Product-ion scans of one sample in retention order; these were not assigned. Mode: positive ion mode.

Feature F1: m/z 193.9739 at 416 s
91.055, 16 / 91.923, 12 / 111.969, 56 / 129.020, 17 / 130.017, 58 / 135.044, 100 / 141.971, 18 / 152.107, 45 / 152.948, 50 / 153.041, 21 / 170.958, 46 / 170.973, 22 / 180.102, 35

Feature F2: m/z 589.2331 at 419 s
90.977, 8 / 311.252, 3 / 453.195, 3 / 453.259, 100 / 521.246, 49 / 589.232, 10

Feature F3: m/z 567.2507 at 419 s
90.977, 11 / 91.925, 2 / 158.965, 4 / 180.103, 2 / 226.952, 3 / 453.259, 100 / 453.325, 2 / 517.424, 2 / 521.247, 69

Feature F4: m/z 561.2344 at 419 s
90.977, 2 / 105.867, 2 / 178.864, 2 / 220.937, 2 / 243.088, 7 / 267.001, 2 / 271.244, 2 / 311.253, 3 / 378.155, 13 / 431.277, 9 / 455.130, 7 / 465.840, 2 / 469.224, 11 / 487.233, 18 / 515.230, 100 / 533.242, 7 / 538.259, 3

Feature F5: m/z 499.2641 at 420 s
90.977, 28 / 158.965, 5 / 226.951, 5 / 431.277, 30 / 453.259, 100

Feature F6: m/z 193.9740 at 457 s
91.055, 19 / 111.969, 56 / 112.007, 26 / 129.980, 13 / 130.017, 69 / 135.044, 100 / 141.972, 26 / 152.948, 35 / 153.042, 21 / 160.068, 11 / 170.958, 47 / 170.973, 28

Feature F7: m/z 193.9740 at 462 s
111.969, 36 / 116.887, 10 / 125.965, 12 / 129.979, 15 / 130.017, 85 / 135.044, 100 / 149.061, 11 / 152.948, 37 / 153.041, 19 / 170.959, 61 / 170.973, 19 / 171.046, 12

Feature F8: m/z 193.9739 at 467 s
111.969, 44 / 129.979, 26 / 130.016, 73 / 135.044, 100 / 141.971, 20 / 148.028, 16 / 152.947, 51 / 153.041, 35 / 170.958, 48 / 170.972, 31

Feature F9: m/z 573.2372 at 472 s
90.977, 28 / 155.895, 3 / 232.828, 3 / 237.296, 3 / 296.736, 4 / 348.338, 4 / 377.877, 4 / 437.205, 5 / 437.264, 100 / 505.252, 61 / 573.237, 23

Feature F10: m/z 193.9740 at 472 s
91.992, 9 / 111.969, 38 / 112.008, 12 / 129.980, 13 / 130.017, 55 / 135.044, 100 / 136.052, 10 / 141.971, 15 / 152.948, 22 / 153.042, 24 / 170.959, 39 / 170.973, 19

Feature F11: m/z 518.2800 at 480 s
395.226, 17 / 405.879, 2 / 413.237, 69 / 431.248, 100 / 431.310, 2 / 449.195, 4 / 449.258, 75 / 454.263, 6 / 467.269, 70 / 472.270, 7 / 477.252, 14 / 495.264, 38

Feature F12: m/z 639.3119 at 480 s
94.097, 3 / 197.107, 3 / 200.874, 3 / 210.050, 5 / 211.059, 8 / 212.067, 28 / 224.066, 100 / 313.152, 19 / 315.167, 9 / 335.134, 85 / 337.150, 26 / 347.135, 32 / 435.248, 5 / 460.741, 4 / 532.531, 4 / 619.312, 5 / 639.313, 33

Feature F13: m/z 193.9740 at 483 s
78.050, 11 / 108.961, 11 / 111.969, 46 / 112.007, 13 / 129.980, 12 / 130.017, 67 / 130.153, 12 / 135.044, 100 / 152.947, 31 / 153.042, 15 / 170.958, 39 / 170.972, 21

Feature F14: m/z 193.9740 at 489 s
76.993, 9 / 91.004, 12 / 111.969, 40 / 129.980, 16 / 130.017, 73 / 135.044, 100 / 135.887, 11 / 141.971, 21 / 142.978, 12 / 149.060, 19 / 152.947, 54 / 153.041, 34 / 170.958, 43 / 170.973, 22 / 175.075, 11

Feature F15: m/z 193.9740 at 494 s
75.007, 10 / 82.895, 11 / 91.055, 16 / 108.962, 16 / 111.969, 45 / 129.979, 20 / 130.017, 88 / 135.044, 100 / 136.834, 10 / 136.860, 10 / 141.971, 17 / 148.027, 16 / 152.948, 39 / 153.041, 27 / 170.958, 40 / 170.973, 22

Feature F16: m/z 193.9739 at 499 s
111.969, 43 / 130.017, 82 / 135.044, 100 / 141.971, 18 / 149.061, 14 / 152.948, 39 / 153.042, 42 / 170.959, 38 / 170.974, 29

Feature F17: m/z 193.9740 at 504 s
82.934, 13 / 111.969, 36 / 112.007, 20 / 129.980, 16 / 130.017, 88 / 135.044, 100 / 149.848, 14 / 152.947, 55 / 153.041, 46 / 170.958, 52 / 170.973, 21

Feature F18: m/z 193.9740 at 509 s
107.050, 12 / 111.969, 41 / 129.980, 22 / 130.017, 70 / 135.044, 100 / 141.972, 12 / 149.060, 13 / 152.947, 34 / 153.041, 22 / 170.958, 28 / 170.973, 26

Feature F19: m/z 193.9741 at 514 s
91.921, 19 / 111.112, 11 / 111.969, 44 / 130.017, 87 / 135.044, 100 / 152.947, 32 / 153.041, 38 / 153.924, 11 / 170.958, 46 / 170.973, 18

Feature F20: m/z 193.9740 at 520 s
110.873, 11 / 111.969, 29 / 112.007, 17 / 129.980, 21 / 130.017, 68 / 135.044, 100 / 148.027, 13 / 152.947, 37 / 153.042, 22 / 162.083, 11 / 170.958, 41 / 170.973, 18 / 176.072, 11

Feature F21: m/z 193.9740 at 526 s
91.055, 13 / 111.969, 39 / 112.008, 17 / 113.934, 12 / 130.017, 73 / 135.044, 100 / 141.971, 11 / 148.028, 16 / 152.948, 36 / 153.041, 22 / 170.958, 32 / 170.974, 13

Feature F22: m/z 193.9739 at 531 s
93.006, 15 / 102.023, 15 / 111.969, 37 / 130.017, 68 / 135.044, 100 / 145.053, 15 / 148.029, 15 / 152.948, 21 / 153.041, 35 / 176.072, 15

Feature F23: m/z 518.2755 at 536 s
104.108, 3 / 395.227, 5 / 413.237, 24 / 431.247, 56 / 449.258, 100 / 467.269, 18 / 472.271, 7

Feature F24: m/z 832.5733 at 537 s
91.923, 5 / 106.845, 3 / 154.968, 4 / 155.010, 5 / 238.877, 4 / 242.854, 4 / 268.265, 6 / 299.258, 100 / 364.369, 3 / 379.225, 6 / 422.268, 24 / 440.279, 39 / 656.265, 4

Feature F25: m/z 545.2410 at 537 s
216.810, 3 / 329.988, 3 / 431.245, 5 / 453.230, 6 / 471.237, 15 / 481.224, 29 / 499.234, 100 / 517.246, 30 / 526.385, 3

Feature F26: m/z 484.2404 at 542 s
124.938, 6 / 167.980, 28 / 185.991, 3 / 299.261, 3 / 423.189, 100 / 438.268, 10 / 441.202, 3 / 484.241, 36

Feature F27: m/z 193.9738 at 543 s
107.050, 11 / 111.103, 9 / 111.969, 46 / 112.007, 12 / 112.146, 9 / 129.979, 12 / 130.017, 67 / 135.044, 100 / 148.027, 11 / 152.947, 26 / 153.041, 27 / 170.959, 24

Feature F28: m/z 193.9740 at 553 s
111.969, 43 / 129.980, 22 / 130.017, 50 / 135.044, 100 / 141.970, 14 / 150.130, 11 / 152.948, 13 / 153.041, 31 / 170.959, 18

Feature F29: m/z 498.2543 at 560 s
88.040, 4 / 124.938, 8 / 155.010, 2 / 167.980, 31 / 184.074, 4 / 185.991, 2 / 313.275, 7 / 326.276, 3 / 437.205, 100 / 455.217, 2 / 498.257, 39

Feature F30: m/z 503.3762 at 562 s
89.061, 2 / 126.120, 2 / 142.857, 2 / 277.178, 16 / 296.171, 2 / 485.361, 14 / 503.369, 100

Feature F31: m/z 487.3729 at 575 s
95.086, 2 / 145.999, 1 / 152.116, 1 / 155.011, 1 / 176.994, 2 / 247.177, 1 / 311.296, 1 / 313.275, 6 / 314.278, 3 / 315.281, 14 / 368.121, 1 / 426.248, 1 / 443.254, 1 / 444.258, 9 / 487.377, 100

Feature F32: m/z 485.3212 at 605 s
187.037, 76 / 321.277, 100 / 485.318, 95

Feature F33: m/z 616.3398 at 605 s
169.059, 2 / 182.066, 2 / 265.067, 2 / 267.083, 2 / 279.082, 2 / 280.092, 4 / 284.068, 2 / 297.094, 10 / 310.101, 10 / 324.062, 2 / 326.080, 3 / 342.072, 2 / 344.087, 7 / 344.228, 2 / 487.294, 2 / 568.317, 3 / 598.335, 6 / 616.340, 100

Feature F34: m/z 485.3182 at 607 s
91.922, 3 / 98.985, 3 / 187.037, 66 / 313.273, 3 / 321.277, 100 / 485.323, 83

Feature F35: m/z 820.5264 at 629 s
95.086, 5 / 184.074, 14 / 265.009, 5 / 283.019, 69 / 334.271, 5 / 348.288, 31 / 374.704, 4 / 538.517, 6 / 560.419, 6 / 560.502, 100 / 578.510, 12 / 820.529, 62

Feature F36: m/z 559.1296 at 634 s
269.081, 2 / 341.243, 13 / 491.311, 100 / 513.292, 19 / 559.132, 93

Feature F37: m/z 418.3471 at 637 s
81.071, 3 / 95.086, 3 / 109.102, 4 / 123.117, 3 / 136.052, 7 / 137.060, 19 / 138.068, 13 / 150.068, 8 / 151.076, 13 / 163.076, 3 / 175.075, 3 / 177.091, 36 / 189.091, 2 / 191.107, 6 / 386.281, 3 / 400.334, 100

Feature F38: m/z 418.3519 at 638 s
81.071, 3 / 95.086, 5 / 109.102, 5 / 123.117, 4 / 136.052, 13 / 137.060, 31 / 138.068, 19 / 150.068, 16 / 151.076, 28 / 152.083, 3 / 163.076, 5 / 175.076, 6 / 177.091, 51 / 187.112, 3 / 189.092, 4 / 191.107, 13 / 386.280, 7 / 400.334, 100

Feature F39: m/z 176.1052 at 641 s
82.053, 9 / 93.045, 5 / 94.053, 14 / 95.061, 5 / 108.069, 4 / 109.040, 2 / 134.072, 47 / 135.079, 100 / 136.075, 3 / 153.090, 4 / 176.106, 42

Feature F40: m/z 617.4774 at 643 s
319.225, 100 / 321.240, 59 / 599.476, 3 / 617.478, 74

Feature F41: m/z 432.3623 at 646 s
150.068, 20 / 151.076, 64 / 152.083, 7 / 164.083, 8 / 165.091, 9 / 175.076, 3 / 189.091, 3 / 191.107, 24 / 205.123, 3 / 414.350, 100 / 432.365, 22

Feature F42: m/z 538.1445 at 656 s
91.058, 3 / 149.045, 5 / 167.056, 7 / 223.064, 66 / 225.043, 47 / 227.022, 8 / 239.095, 2 / 281.051, 12 / 283.030, 5 / 297.084, 3 / 299.062, 100 / 344.976, 4 / 359.030, 3 / 415.037, 2 / 418.996, 5

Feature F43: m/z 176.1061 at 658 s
82.053, 7 / 93.045, 4 / 94.053, 13 / 95.061, 4 / 108.069, 4 / 109.040, 2 / 134.071, 44 / 135.079, 100 / 136.074, 2 / 153.090, 4 / 176.106, 43

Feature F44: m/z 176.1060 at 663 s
82.053, 8 / 93.045, 4 / 94.053, 14 / 95.061, 4 / 108.069, 4 / 109.040, 2 / 134.071, 45 / 135.079, 100 / 136.074, 3 / 153.090, 4 / 176.106, 42

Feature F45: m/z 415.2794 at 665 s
80.044, 3 / 81.070, 4 / 91.922, 5 / 95.086, 5 / 99.960, 4 / 104.993, 100 / 119.086, 5 / 355.259, 9 / 415.279, 94

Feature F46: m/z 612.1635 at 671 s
91.058, 10 / 223.064, 36 / 225.043, 33 / 227.022, 5 / 268.979, 2 / 281.051, 10 / 283.032, 5 / 285.010, 19 / 297.082, 11 / 299.062, 100 / 355.070, 53 / 371.103, 3 / 373.082, 4

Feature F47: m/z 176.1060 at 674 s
82.053, 8 / 93.045, 4 / 94.053, 14 / 95.061, 4 / 108.069, 5 / 109.040, 2 / 134.071, 46 / 135.079, 100 / 136.074, 3 / 153.090, 4 / 176.106, 43

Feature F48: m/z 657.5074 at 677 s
179.995, 1 / 195.099, 2 / 210.212, 1 / 235.130, 10 / 291.728, 1 / 340.972, 1 / 342.814, 2 / 445.367, 13 / 485.399, 6 / 517.387, 2 / 557.417, 7 / 565.456, 3 / 657.508, 100

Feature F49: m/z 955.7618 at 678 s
90.095, 5 / 95.086, 10 / 95.106, 5 / 169.866, 6 / 311.260, 7 / 321.239, 11 / 323.665, 6 / 657.504, 31 / 913.815, 7 / 955.759, 100

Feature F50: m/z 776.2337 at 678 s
91.058, 48 / 114.074, 6 / 149.045, 10 / 167.056, 23 / 223.064, 27 / 225.043, 22 / 268.978, 10 / 281.051, 11 / 283.030, 6 / 285.010, 65 / 297.083, 8 / 299.062, 87 / 341.016, 6 / 355.070, 100 / 359.029, 60 / 371.101, 26 / 373.080, 9 / 429.090, 24

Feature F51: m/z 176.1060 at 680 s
82.053, 6 / 93.045, 5 / 94.053, 15 / 95.061, 4 / 108.069, 5 / 109.040, 2 / 134.072, 49 / 135.079, 100 / 136.075, 3 / 153.090, 4 / 176.106, 40

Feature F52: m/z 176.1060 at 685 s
82.053, 7 / 93.045, 5 / 94.053, 16 / 95.061, 4 / 108.069, 4 / 109.040, 3 / 134.071, 50 / 135.079, 100 / 136.074, 3 / 153.090, 4 / 176.106, 39

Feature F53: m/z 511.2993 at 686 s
104.993, 57 / 383.291, 5 / 443.311, 100 / 470.330, 16

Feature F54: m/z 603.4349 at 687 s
77.970, 9 / 95.086, 2 / 103.985, 5 / 116.993, 6 / 131.009, 5 / 173.055, 2 / 213.087, 2 / 253.116, 3 / 267.133, 34 / 281.149, 5 / 321.361, 2 / 323.196, 3 / 324.204, 29 / 325.212, 3 / 603.435, 100

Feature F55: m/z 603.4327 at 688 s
77.970, 6 / 91.924, 3 / 95.086, 2 / 103.985, 5 / 116.993, 6 / 131.008, 3 / 145.024, 2 / 174.064, 3 / 187.071, 3 / 213.087, 2 / 253.118, 4 / 267.133, 38 / 281.149, 4 / 323.195, 3 / 324.204, 34 / 420.700, 2 / 460.248, 2 / 603.436, 100

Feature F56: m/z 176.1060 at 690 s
82.053, 7 / 93.045, 4 / 94.053, 14 / 95.061, 3 / 108.069, 5 / 109.040, 2 / 134.071, 45 / 135.079, 100 / 136.075, 3 / 153.090, 4 / 176.106, 43

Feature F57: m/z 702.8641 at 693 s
90.977, 46 / 158.964, 54 / 226.952, 100 / 294.939, 7 / 362.927, 17 / 430.914, 4

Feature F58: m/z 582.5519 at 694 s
81.071, 3 / 82.066, 3 / 95.086, 3 / 121.101, 2 / 247.242, 2 / 252.269, 12 / 264.269, 100 / 282.279, 12 / 516.512, 2 / 528.511, 3 / 546.524, 4 / 564.536, 8

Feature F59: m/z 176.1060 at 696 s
82.053, 7 / 93.045, 5 / 94.053, 16 / 95.061, 4 / 108.069, 5 / 109.040, 3 / 134.071, 47 / 135.079, 100 / 136.075, 3 / 153.090, 4 / 176.106, 40

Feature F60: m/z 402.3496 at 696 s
83.086, 2 / 97.102, 2 / 108.057, 2 / 111.118, 1 / 121.065, 2 / 136.052, 16 / 137.060, 37 / 138.068, 26 / 149.060, 2 / 149.096, 1 / 150.068, 10 / 151.075, 1 / 163.076, 6 / 177.091, 55 / 191.107, 3 / 192.114, 2 / 206.131, 1 / 402.350, 100

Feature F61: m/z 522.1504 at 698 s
91.058, 9 / 149.045, 14 / 167.056, 26 / 221.084, 2 / 239.095, 7 / 281.051, 12 / 283.030, 7 / 299.062, 100 / 344.977, 14 / 359.029, 7 / 415.037, 9 / 503.108, 3

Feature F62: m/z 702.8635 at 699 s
90.977, 43 / 158.964, 57 / 226.952, 100 / 294.939, 5 / 362.926, 18 / 430.913, 5

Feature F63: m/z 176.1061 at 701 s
82.053, 6 / 93.045, 5 / 94.053, 15 / 95.061, 4 / 108.069, 4 / 109.040, 3 / 134.072, 47 / 135.079, 100 / 136.075, 3 / 153.090, 4 / 176.106, 41

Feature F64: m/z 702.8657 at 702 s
90.977, 43 / 91.922, 2 / 158.964, 58 / 226.952, 100 / 294.939, 7 / 362.927, 16 / 430.913, 3 / 634.440, 2

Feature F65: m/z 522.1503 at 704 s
91.058, 8 / 149.045, 12 / 167.056, 28 / 239.094, 8 / 281.051, 13 / 283.031, 7 / 299.062, 100 / 344.976, 12 / 359.029, 7 / 415.036, 9 / 503.107, 4

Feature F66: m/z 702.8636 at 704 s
90.977, 45 / 158.964, 57 / 226.952, 100 / 294.939, 6 / 362.927, 18 / 430.915, 6

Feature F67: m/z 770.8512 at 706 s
90.977, 34 / 158.964, 53 / 226.952, 100 / 294.939, 5 / 362.927, 20 / 430.914, 10

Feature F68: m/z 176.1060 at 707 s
82.053, 6 / 93.045, 5 / 94.053, 15 / 95.061, 3 / 108.069, 4 / 109.040, 2 / 134.072, 46 / 135.079, 100 / 136.075, 3 / 153.090, 4 / 176.106, 41

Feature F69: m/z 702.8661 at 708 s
90.977, 41 / 158.964, 60 / 226.952, 100 / 294.940, 6 / 362.926, 18 / 430.914, 5

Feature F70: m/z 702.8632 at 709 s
90.977, 38 / 158.964, 51 / 226.952, 100 / 294.939, 7 / 362.927, 20 / 430.912, 5

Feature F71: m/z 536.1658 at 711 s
91.058, 6 / 149.045, 21 / 167.056, 22 / 221.084, 3 / 223.064, 4 / 225.043, 5 / 239.095, 8 / 281.051, 14 / 283.030, 6 / 299.062, 100 / 344.976, 15 / 359.028, 8 / 415.037, 12 / 503.108, 4

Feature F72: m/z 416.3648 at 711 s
122.073, 3 / 123.081, 3 / 150.068, 24 / 151.075, 100 / 152.083, 10 / 164.083, 5 / 177.091, 4 / 191.107, 29 / 205.122, 2 / 416.365, 97

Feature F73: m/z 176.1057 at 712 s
82.053, 6 / 93.045, 5 / 94.053, 15 / 95.061, 3 / 108.069, 5 / 109.040, 2 / 134.072, 47 / 135.079, 100 / 136.075, 3 / 153.090, 4 / 176.106, 40

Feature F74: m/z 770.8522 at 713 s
90.977, 36 / 158.964, 53 / 226.952, 100 / 294.940, 5 / 362.927, 24 / 430.915, 7

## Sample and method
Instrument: Q Exactive
Method: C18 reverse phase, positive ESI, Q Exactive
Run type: blank
Title: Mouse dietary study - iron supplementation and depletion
